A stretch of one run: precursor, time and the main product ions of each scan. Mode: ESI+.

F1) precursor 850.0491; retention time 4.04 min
m/e        Intensity
=====================
80.9499    12
175.0406   10
192.1092   9
203.0519   9
210.9190   9
212.9133   13
318.7659   9
377.1193   9
392.9272   12
483.0805   10
532.6428   10
573.1841   9
591.9575   9
603.1332   10
613.7672   9
663.8359   9
675.9789   14
677.0042   13
696.0370   11
800.1900   9
808.0071   100
809.0033   13

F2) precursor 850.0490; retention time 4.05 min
m/e        Intensity
=====================
147.0213   14
167.0831   12
181.0823   15
223.9951   10
227.9260   11
228.9146   19
299.9285   16
305.0116   13
336.9622   11
359.9489   10
370.8303   10
457.2341   10
640.2820   10
657.8160   10
676.0045   16
713.0051   11
719.0158   11
795.9958   11
807.9982   100
809.0115   18
810.0226   10
835.6491   12

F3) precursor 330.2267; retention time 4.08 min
m/e        Intensity
=====================
109.1023   13
123.0793   6
127.1119   13
170.0794   7
197.0699   8
198.0878   9
211.0876   7
213.1015   41
226.0734   21
227.0803   6
227.1178   7
229.0929   12
240.0880   8
241.0956   73
255.1174   13
272.1100   6
283.1079   81
291.1100   6
301.0857   7
301.1185   100
313.2208   8
330.2265   29

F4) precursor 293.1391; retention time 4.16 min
m/e        Intensity
=====================
84.0815    9
167.0743   15
172.0723   12
182.0627   9
182.0961   28
185.1054   22
195.0898   11
196.0977   12
197.1048   8
198.1115   10
225.1024   27
228.1221   18
230.1037   9
251.0368   11
254.0967   10
255.1461   9
271.1109   22
282.1396   12
284.1304   9
285.1249   24
286.1285   32
293.1374   100

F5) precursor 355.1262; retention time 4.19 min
m/e        Intensity
=====================
104.1061   12
132.9828   9
184.0678   8
185.0457   12
202.1077   15
203.0986   10
227.1305   9
240.0401   8
241.1071   8
251.0847   9
255.1119   9
257.0562   9
270.0258   10
277.9020   9
279.1075   25
317.0761   9
323.1006   100
324.0983   17
324.9615   10
351.9546   10
353.2271   10
355.1294   61

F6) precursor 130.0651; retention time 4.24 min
m/e        Intensity
=====================
79.0020    6
82.0678    10
84.9940    7
86.0985    7
95.0851    8
101.0207   9
113.9642   14
128.0385   7
130.0633   100

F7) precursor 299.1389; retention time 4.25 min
m/e        Intensity
=====================
83.0841    6
85.0273    21
97.0634    6
139.8327   6
170.0719   6
181.0690   7
182.0854   6
212.0423   7
212.0971   9
215.0996   8
225.1003   23
238.1214   8
239.1191   9
240.1232   10
241.1423   13
253.1393   8
257.0531   7
257.1352   18
261.1284   8
271.1431   18
284.1075   13
299.1413   100

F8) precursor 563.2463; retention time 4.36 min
m/e        Intensity
=====================
119.0495   21
144.9843   20
152.1939   25
156.0772   17
187.1097   20
294.9092   19
306.1210   17
324.7581   17
345.0182   16
351.1016   17
352.9568   19
387.2141   52
389.9277   19
405.2220   30
422.2155   17
442.8995   17
448.8617   17
521.1612   21
538.1519   29
560.7951   19
561.0317   25
563.2529   100

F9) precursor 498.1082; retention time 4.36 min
m/e        Intensity
=====================
81.0731    11
101.0198   10
106.0657   12
141.0180   28
158.9772   86
160.0338   11
160.9747   35
163.0294   10
191.0553   10
198.9898   24
238.9553   12
246.9761   10
261.0191   15
291.0350   100
292.0342   48
293.0333   68
295.0360   11
407.9255   12
417.1794   10
426.0334   10
467.0847   22
498.1013   22

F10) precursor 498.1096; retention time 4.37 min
m/e        Intensity
=====================
123.0099   12
127.0756   13
131.0433   11
141.0210   26
145.0699   20
158.9762   43
159.0296   45
160.9720   43
198.9861   10
202.1075   16
283.2132   13
290.9492   10
291.0364   100
292.0391   19
293.0347   85
294.0309   12
318.0714   11
383.0587   19
425.0211   11
467.0584   21
496.2035   21
498.1088   45

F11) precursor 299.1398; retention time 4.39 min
m/e        Intensity
=====================
119.0908   6
143.0918   6
160.1242   6
171.0918   6
177.0887   9
182.0886   7
183.0943   5
184.1128   6
196.1074   5
201.1028   6
212.1257   7
224.0921   14
225.1056   8
229.1389   7
230.0935   6
244.1321   9
253.1907   7
255.0750   6
255.1503   9
259.0001   6
271.1507   8
299.1376   100

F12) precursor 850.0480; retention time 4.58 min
m/e        Intensity
=====================
80.9488    8
122.9907   8
129.1015   14
198.0732   11
206.8574   7
207.1269   8
228.9147   16
245.9462   7
247.9274   12
248.9178   9
263.0021   8
282.1614   8
299.9279   10
319.9300   11
404.9351   7
426.1524   10
747.0345   10
767.8964   10
807.9984   100
809.0034   13
810.0169   11
846.3979   7

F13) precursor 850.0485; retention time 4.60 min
m/e        Intensity
=====================
120.0784   10
125.0554   12
164.9613   10
211.1443   13
297.9311   10
302.0695   10
319.9312   17
351.1808   18
361.1620   11
429.9467   15
465.9813   12
501.9119   12
536.3323   11
570.2258   11
715.0023   10
795.3793   13
807.9970   100
809.0027   38
815.1720   12
822.5824   13
846.4174   11
850.0471   29

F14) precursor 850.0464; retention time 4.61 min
m/e        Intensity
=====================
129.0621   10
149.9461   9
166.0623   9
166.9248   9
215.9123   10
225.9299   14
235.1271   10
238.8900   11
245.9407   11
246.1359   10
327.1836   9
353.2424   11
479.2178   9
514.9661   11
598.3232   10
675.9885   16
762.3612   9
807.8575   10
807.9962   100
809.0077   22
845.7535   10
850.0408   21

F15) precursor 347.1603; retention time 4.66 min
m/e        Intensity
=====================
85.0292    17
115.0404   10
138.0579   17
152.0697   10
174.0969   17
190.0854   22
191.0808   60
192.0872   9
198.0878   10
212.0907   36
215.1196   41
216.1048   43
217.1041   11
231.1125   28
232.1168   12
233.1272   14
243.1169   11
269.1366   11
315.1294   16
329.1525   38
330.1569   12
347.1632   100

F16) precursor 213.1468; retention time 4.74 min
m/e        Intensity
=====================
84.0531    8
84.9600    12
95.0811    10
98.9747    11
119.0857   11
125.9849   13
133.9277   12
137.0938   8
143.0248   9
153.0479   8
162.0075   25
164.0260   4
167.9456   8
168.0797   10
179.1508   12
183.1044   8
196.1443   11
213.1464   100

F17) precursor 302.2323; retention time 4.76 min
m/e        Intensity
=====================
85.0274    100
123.1197   15
143.0160   11
150.9820   11
165.9712   12
168.0644   12
179.1221   19
183.1179   14
184.0766   13
198.0844   13
201.0596   16
211.0853   14
227.1854   13
248.0577   15
250.1570   14
267.1121   11
267.1493   16
268.1507   17
272.0021   12
272.1874   15
287.2036   12
293.1114   12

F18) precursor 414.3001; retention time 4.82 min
m/e        Intensity
=====================
76.0399    18
143.0869   17
153.0003   21
169.0157   17
171.1183   23
175.1473   45
177.0731   21
184.0718   21
210.9703   16
211.1514   17
229.1652   17
255.0946   18
261.1541   19
275.0193   27
283.1100   17
290.0974   24
321.2527   19
339.2423   17
359.2369   20
372.9747   20
379.1621   17
414.3028   100

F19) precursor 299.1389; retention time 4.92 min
m/e        Intensity
=====================
84.0865    8
128.9866   7
130.0806   7
137.9688   8
140.0387   10
172.0835   8
179.0707   6
183.1156   9
189.1046   8
194.0710   7
199.1517   7
210.0802   8
213.1118   8
214.9376   8
215.0323   7
225.1398   7
226.0775   6
238.0613   9
281.0861   7
281.1350   6
284.1100   13
299.1411   100

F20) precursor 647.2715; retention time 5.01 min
m/e        Intensity
=====================
211.1197   18
240.1258   16
243.1152   21
251.0312   18
271.1124   34
276.7581   15
282.0676   15
287.1395   20
299.1418   16
300.1207   17
313.1202   91
329.1440   24
347.1784   16
439.1241   14
471.3091   20
494.7593   16
546.0165   20
555.2460   14
629.2702   31
630.2552   24
644.0123   26
647.2709   100

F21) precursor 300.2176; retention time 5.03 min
m/e        Intensity
=====================
85.0268    38
100.0751   24
114.9536   15
115.0551   12
128.0704   96
142.0856   58
157.0850   14
180.0792   11
188.0938   59
194.0984   12
206.1077   14
215.1784   11
224.9677   12
225.1102   11
240.2387   14
254.2157   23
255.0500   17
255.2158   19
267.0490   12
281.0504   14
282.2024   16
300.2150   100

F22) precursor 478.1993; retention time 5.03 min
m/e        Intensity
=====================
125.0571   13
158.0934   14
171.0757   17
183.0312   13
212.1322   13
218.8945   12
252.0945   18
253.1268   17
269.1386   15
303.1363   12
306.2319   12
312.1602   13
324.8403   13
328.1422   14
373.1505   12
377.1721   13
381.0656   16
394.9803   13
409.0476   12
450.2078   12
475.2441   11
478.1982   100

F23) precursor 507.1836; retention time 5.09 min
m/e        Intensity
=====================
113.9634   49
119.0849   18
136.9214   29
138.9335   18
156.1173   23
161.1337   18
165.0211   22
201.1237   20
229.9474   36
258.9823   21
271.1970   31
314.0088   24
315.0555   18
315.2098   20
327.1612   40
329.1749   23
357.0816   25
365.0282   24
425.1337   19
429.0423   18
443.1444   100
462.1230   20

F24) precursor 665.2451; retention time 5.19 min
m/e        Intensity
=====================
129.1035   16
140.9189   12
141.0521   12
177.1062   11
188.0683   25
215.0866   10
217.9306   12
218.9584   10
227.1229   11
232.0843   25
233.0843   23
291.0937   13
315.0974   36
315.1348   100
316.1074   12
333.1111   64
334.1064   10
443.1354   18
529.2175   17
560.1631   12
611.9996   10
661.9615   13

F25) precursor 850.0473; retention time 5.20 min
m/e        Intensity
=====================
120.0807   14
121.0881   15
227.9272   17
243.1330   15
245.1404   15
275.0916   17
347.6864   17
400.9244   16
463.9205   17
563.9662   20
570.7945   18
585.3281   15
678.8466   16
707.3724   16
787.8256   19
794.1519   19
807.9937   100
808.9987   20
810.0179   30
816.6104   17
848.2010   22
850.0464   38

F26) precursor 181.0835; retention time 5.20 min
m/e        Intensity
=====================
88.9323    6
119.0510   15
121.0290   6
124.0812   5
136.0476   13
141.9579   7
145.0530   23
146.8841   14
153.0539   11
157.1386   10
159.9688   23
163.0770   9
181.0831   100

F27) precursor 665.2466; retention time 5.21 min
m/e        Intensity
=====================
112.9865   13
161.0683   12
163.0874   20
188.0694   27
205.0956   23
210.0886   12
217.0789   18
233.0912   25
288.1410   13
315.0953   52
315.1341   100
316.0999   21
316.1382   43
333.1078   60
334.1124   22
351.1135   12
354.9979   14
443.1407   37
528.1717   12
529.2097   16
585.1670   13
609.0459   13

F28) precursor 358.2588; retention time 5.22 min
m/e        Intensity
=====================
81.0688    11
85.0278    21
95.0901    23
107.0496   12
113.0232   11
115.0389   13
123.1162   11
137.1323   16
140.0151   14
155.1337   11
156.0985   12
199.0603   22
213.1387   12
235.0277   13
241.0026   12
247.8721   11
255.1521   11
264.1490   12
271.0845   17
298.0727   11
315.0757   19
358.2613   100

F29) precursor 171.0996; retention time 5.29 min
m/e        Intensity
=====================
83.0465    17
106.1024   12
110.9760   15
111.0786   13
116.9974   11
128.9837   19
129.9365   16
131.9334   8
146.9919   11
149.0802   12
152.1541   12
155.1003   16
156.0305   10
159.0792   18
161.1635   9
171.0988   100

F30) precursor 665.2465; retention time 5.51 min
m/e        Intensity
=====================
152.0725   38
163.0896   33
171.0964   21
172.0739   49
243.1118   28
266.1086   22
315.1008   54
315.1309   67
355.0874   28
397.1274   22
443.1477   30
451.1799   30
462.1754   30
487.2056   23
489.3189   38
493.1319   24
511.1961   100
512.1956   53
529.2036   92
530.2125   41
596.2191   22
631.2201   24

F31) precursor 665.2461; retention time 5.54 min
m/e        Intensity
=====================
86.0965    17
161.0746   25
188.0720   16
215.0828   19
233.0899   19
269.0884   18
297.0892   25
315.0990   59
315.1385   54
316.1068   16
316.1408   19
333.1165   22
425.1373   21
443.1438   37
461.1561   27
462.1572   15
511.2030   41
528.2202   27
529.1519   18
529.2046   100
530.2043   37
587.2237   29

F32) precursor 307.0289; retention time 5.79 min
m/e        Intensity
=====================
115.0356   10
115.0751   10
118.9192   10
172.9667   10
191.0826   24
197.0695   15
212.0383   100
226.0524   14
228.0403   11
239.0022   10
239.0874   13
247.0093   93
248.0127   22
249.0051   86
250.0040   18
260.9952   13
261.0296   37
262.0233   14
263.0326   20
290.0182   28
299.1403   12
307.0315   11

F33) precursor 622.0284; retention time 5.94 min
m/e        Intensity
=====================
227.9265   8
228.9126   2
229.9210   3
245.9378   5
267.9392   3
287.9443   3
288.9289   3
289.9432   7
290.9211   2
311.9485   2
325.1229   7
331.9530   4
393.9669   2
415.9694   2
444.3746   2
455.9851   3
475.9945   3
477.9834   4
540.0095   11
558.0110   4
620.3959   3
622.0290   100

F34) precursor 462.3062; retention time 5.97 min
m/e        Intensity
=====================
118.9903   4
119.0866   5
124.1183   5
172.1222   4
199.1853   4
202.1169   4
226.2518   25
239.1815   4
244.2662   4
268.2610   49
269.2655   7
276.9190   4
279.8334   4
286.2753   100
287.2815   16
308.8985   5
331.1717   4
339.2300   4
388.9689   4
418.3103   5
444.2767   4
446.2441   5

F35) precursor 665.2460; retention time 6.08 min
m/e        Intensity
=====================
129.1025   29
172.0721   24
187.0902   19
188.0714   44
232.0844   21
233.0889   20
291.0968   20
315.0987   34
315.1355   61
316.0990   25
316.1357   30
333.1076   100
399.2151   20
505.4625   21
511.2049   35
528.1902   24
529.2060   70
530.2148   27
587.2276   44
622.9264   22
647.2438   43
656.7188   20

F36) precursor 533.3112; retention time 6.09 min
m/e        Intensity
=====================
119.0871   16
122.0563   14
124.9994   32
140.0720   15
140.9508   15
142.9470   19
176.1560   19
184.0744   100
186.9965   20
201.1612   13
223.0918   18
231.0549   19
310.9701   15
394.7760   17
405.2180   16
419.0600   15
426.8598   24
427.8530   12
451.3022   19
498.4918   15
517.3220   23
518.3215   38

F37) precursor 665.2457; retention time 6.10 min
m/e        Intensity
=====================
86.0959    37
131.0875   21
163.1037   16
187.0878   36
188.0726   69
229.0958   55
232.0764   17
233.0896   38
237.0163   19
253.1007   18
267.1100   20
299.1337   19
315.0973   66
315.1324   74
316.1436   21
333.1057   100
334.1272   19
382.8914   18
511.1922   26
512.1980   22
529.2069   55
663.5854   27

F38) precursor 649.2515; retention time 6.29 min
m/e        Intensity
=====================
136.0730   6
182.0860   5
192.0839   7
212.1333   9
227.1193   8
238.1143   6
239.1239   16
254.9901   7
271.1404   10
285.1258   5
299.1411   100
300.1464   25
301.1166   5
301.1398   6
323.1437   5
326.1321   7
426.9524   7
429.1566   5
441.4362   5
646.8826   7
647.2230   7
649.2545   48

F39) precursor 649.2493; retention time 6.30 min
m/e        Intensity
=====================
197.1052   6
211.0868   8
213.1068   7
224.0983   5
225.0964   5
226.1084   6
227.1540   6
239.1151   9
240.1242   5
256.1195   5
271.1440   11
282.1279   5
285.1201   9
299.1385   100
300.1382   20
315.9786   5
329.2787   5
428.1609   10
429.1679   10
506.2979   5
556.3276   5
649.2517   40

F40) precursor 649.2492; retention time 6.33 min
m/e        Intensity
=====================
136.0781   17
160.0407   14
160.0835   19
163.0845   16
223.0989   25
240.1294   35
241.1963   15
257.1319   20
271.1526   26
299.1422   100
300.1464   47
326.1255   38
327.1099   21
327.1370   15
329.9881   18
406.2940   16
428.1473   18
510.9655   17
545.0725   15
605.6830   28
615.1248   20
649.2505   92

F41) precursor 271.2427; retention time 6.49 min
m/e        Intensity
=====================
81.0664    9
93.0665    9
95.0847    10
109.0985   9
112.1169   10
121.0991   24
133.1003   14
135.1155   14
159.1165   18
163.0316   11
163.1473   21
165.1670   9
175.1443   16
184.0447   9
184.0698   13
208.9969   8
213.0768   10
215.1789   22
217.0942   9
237.1850   9
247.0844   9
271.2430   100

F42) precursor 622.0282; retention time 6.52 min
m/e        Intensity
=====================
185.9516   2
186.9642   2
221.9326   2
244.9284   4
245.9363   5
246.9224   2
247.9324   3
248.9188   3
269.9354   6
286.1399   3
287.9478   3
289.9425   3
290.9260   3
291.9345   2
329.9606   2
393.9693   5
413.9781   2
415.9749   3
475.9888   6
477.9845   5
540.0047   13
622.0295   100

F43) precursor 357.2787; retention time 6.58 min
m/e        Intensity
=====================
93.0701    14
96.0853    7
121.0995   18
123.1152   9
129.0717   7
129.1035   8
135.1163   7
161.1316   15
167.1076   13
175.1480   9
189.1342   10
195.1397   21
197.0821   7
201.1630   14
216.1833   7
225.1588   7
278.2567   7
283.1996   7
305.8565   7
340.2711   10
341.1850   9
357.2800   100

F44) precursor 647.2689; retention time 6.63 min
m/e        Intensity
=====================
182.0607   6
184.0738   6
188.0677   6
211.0861   7
212.1053   6
212.1299   7
233.0946   9
257.1301   19
271.1493   8
299.1381   100
300.1438   42
301.1409   6
327.0772   6
327.1387   10
328.1408   8
365.1188   5
383.1513   7
441.1653   7
443.1891   9
515.2346   8
631.2501   7
647.2689   45

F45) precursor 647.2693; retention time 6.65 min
m/e        Intensity
=====================
136.0624   6
169.0728   7
187.0956   10
188.0678   6
212.1295   8
240.0898   7
241.0985   7
248.8670   7
257.1283   8
270.0222   7
283.1133   7
293.9967   8
299.1389   100
300.1430   17
315.0984   7
327.1417   7
349.1318   6
431.9121   7
512.2134   6
631.2108   7
631.2626   9
647.2724   58

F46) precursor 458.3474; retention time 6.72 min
m/e        Intensity
=====================
85.0282    16
97.1062    4
110.1017   4
121.1070   8
133.0644   4
137.1031   5
151.1159   6
159.1108   4
177.1577   5
195.0345   4
202.0812   5
204.9813   5
227.0966   4
247.1693   5
252.2482   4
256.0840   5
269.1685   4
281.1510   6
315.2479   4
337.2611   5
363.0370   5
458.3504   100

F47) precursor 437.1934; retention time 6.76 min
m/e        Intensity
=====================
81.0686    12
86.0941    12
144.0687   12
193.0989   9
203.1233   11
204.0634   11
209.0056   11
240.1855   14
245.0601   11
251.0547   10
262.2467   15
267.2027   16
270.0500   11
279.1540   16
313.1982   16
373.9272   10
392.2873   32
393.1803   12
397.1682   17
413.2720   11
417.3031   12
437.1975   100

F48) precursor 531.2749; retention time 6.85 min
m/e        Intensity
=====================
118.0854   8
119.0855   100
120.0876   7
133.0644   9
263.1294   11
397.2002   5
531.2773   10

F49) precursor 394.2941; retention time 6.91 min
m/e        Intensity
=====================
85.0276    25
110.1063   8
123.0784   7
149.0943   6
149.1330   8
175.1072   10
184.0771   6
237.1182   14
247.1348   7
247.1749   8
253.9792   5
269.0677   5
277.1740   5
296.9254   5
301.9451   8
309.9178   9
333.2027   14
336.2282   5
355.2157   5
361.1671   12
380.2688   10
394.2928   100

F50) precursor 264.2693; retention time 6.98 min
m/e        Intensity
=====================
81.0722    9
82.0659    20
84.9600    6
96.0818    7
128.0671   5
133.0982   7
144.9877   5
157.0947   7
175.1062   8
176.8897   8
178.0514   8
203.2046   11
264.2717   100

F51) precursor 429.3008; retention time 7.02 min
m/e        Intensity
=====================
111.0423   13
142.0802   13
149.1347   12
155.0712   13
161.1385   22
162.0181   15
175.1483   24
191.1857   12
197.0821   13
203.1816   22
237.2590   12
249.0777   13
264.1347   13
268.1620   15
288.1545   16
306.8877   15
319.1941   13
369.2466   14
385.3172   18
395.0128   13
411.0668   13
429.3037   100

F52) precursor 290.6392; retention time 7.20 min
m/e        Intensity
=====================
91.0234    20
91.0551    15
93.0675    20
104.1071   100
112.9902   30
129.0717   20
139.0339   18
154.9393   21
155.0313   18
161.1994   14
162.9455   53
178.9436   19
180.0809   15
180.9598   22
181.1630   16
184.0737   66
210.9636   16
229.1042   15
247.0602   14
247.1265   20
252.9803   14
258.0516   15

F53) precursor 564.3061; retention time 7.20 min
m/e        Intensity
=====================
86.0949    18
104.1062   81
110.9761   5
112.9938   5
116.0589   5
141.0188   5
146.9811   25
162.9468   8
184.0741   42
223.0190   6
359.2585   8
432.1858   5
461.2031   6
505.2346   74
506.2358   35
519.5477   5
561.2803   10
561.3259   12
561.7950   12
562.2980   7
562.3469   8
564.3013   100

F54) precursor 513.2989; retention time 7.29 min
m/e        Intensity
=====================
86.0947    13
104.1067   100
105.1101   6
125.0003   8
146.9810   39
162.9492   8
184.0719   26
185.0950   5
198.9651   8
311.2570   14
312.1945   6
312.2623   6
335.2906   5
363.6578   5
457.2326   81
458.2437   10
466.3552   7
476.3041   4
477.3095   5
510.3294   6
511.3307   6
513.2979   45

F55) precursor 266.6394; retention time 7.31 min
m/e        Intensity
=====================
81.0687    15
83.0824    14
86.0953    13
94.0206    25
104.1070   74
112.9904   40
130.0254   14
131.0010   30
136.9255   30
142.9912   16
167.0368   18
172.9941   13
179.1431   15
180.9543   26
184.0734   100
190.9626   16
198.9625   14
204.9603   14
224.1425   15
246.1041   32
258.1311   18
265.1038   22

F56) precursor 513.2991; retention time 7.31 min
m/e        Intensity
=====================
86.0941    9
104.1077   59
105.1115   6
124.9972   9
139.1136   7
146.9823   11
177.1654   6
184.0707   21
211.2047   6
311.2597   25
337.3168   8
343.1474   6
363.2702   6
405.1660   7
413.2063   10
426.2602   6
457.2322   100
466.3473   7
467.3112   7
483.7724   13
511.3075   11
513.2957   34

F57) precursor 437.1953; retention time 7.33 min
m/e        Intensity
=====================
91.0559    8
105.0691   11
121.1061   7
138.0228   7
149.1363   7
163.0736   6
192.0173   8
192.0727   8
250.0291   6
304.1200   6
323.2274   6
330.2099   6
338.1785   6
353.1575   9
366.4208   5
371.1275   6
371.7579   6
387.7250   6
389.1012   8
396.2682   6
399.0499   7
437.1972   100

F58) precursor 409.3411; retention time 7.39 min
m/e        Intensity
=====================
84.0789    54
98.9829    13
107.0832   13
130.0898   18
136.9242   12
168.0113   12
172.1758   13
174.9737   14
177.0926   16
212.9522   16
265.2768   12
303.1826   13
347.1850   14
361.1974   13
369.1523   16
371.9184   13
379.8998   15
392.7926   14
393.0890   12
395.4290   16
407.7115   12
409.3388   100

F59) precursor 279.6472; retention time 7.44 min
m/e        Intensity
=====================
86.0974    21
104.1062   25
112.9883   8
125.0005   34
126.0069   6
136.9335   22
139.0316   11
158.0403   8
159.0486   6
162.9458   13
180.9570   7
181.0238   20
184.0730   69
192.9583   10
198.9688   11
210.9693   8
240.0401   6
240.1008   100
241.1027   18
250.1093   10
258.0405   6
271.1449   8

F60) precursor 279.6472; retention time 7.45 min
m/e        Intensity
=====================
86.0962    8
87.1015    5
104.1048   9
112.9906   7
118.9196   13
124.9999   50
131.0013   7
136.9313   11
154.9424   7
162.9467   21
166.0611   5
167.0438   8
180.9544   11
181.0272   12
184.0733   83
198.9688   6
203.0618   4
216.9830   5
223.1354   8
236.9831   5
240.1003   100
241.1041   11

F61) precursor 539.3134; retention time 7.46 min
m/e        Intensity
=====================
81.0689    6
86.0965    17
104.1045   8
146.9817   53
177.9991   6
184.0729   100
240.1001   8
308.2558   7
337.2050   5
337.2740   38
462.2564   5
483.2480   33
536.2910   6
537.2711   5
539.3127   34

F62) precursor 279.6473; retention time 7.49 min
m/e        Intensity
=====================
79.0546    16
88.9966    15
104.1040   15
110.9747   15
118.9198   46
125.0003   29
149.0287   18
153.0879   17
154.9408   25
159.0380   18
165.0504   15
166.0549   20
181.0222   20
182.0132   17
184.0748   100
196.9468   17
222.1236   25
226.0253   24
240.0991   48
241.1041   47
241.1551   17
245.2280   15

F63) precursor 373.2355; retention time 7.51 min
m/e        Intensity
=====================
81.0707    6
82.0743    6
115.0836   6
135.1212   6
136.9299   6
147.0483   6
162.9529   7
187.1498   5
197.2543   5
206.0883   5
263.1327   5
293.2131   6
308.2940   8
331.1866   8
332.1926   5
344.2023   7
349.2253   7
353.2317   6
353.2826   6
371.3304   5
371.3633   6
373.2343   100

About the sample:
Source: Homo sapiens
Mass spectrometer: maXis 4G
Preparation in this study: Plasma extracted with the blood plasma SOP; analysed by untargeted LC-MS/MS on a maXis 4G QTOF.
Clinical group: healthy
Material: blood plasma
Project: Nobel twin study blood plasma
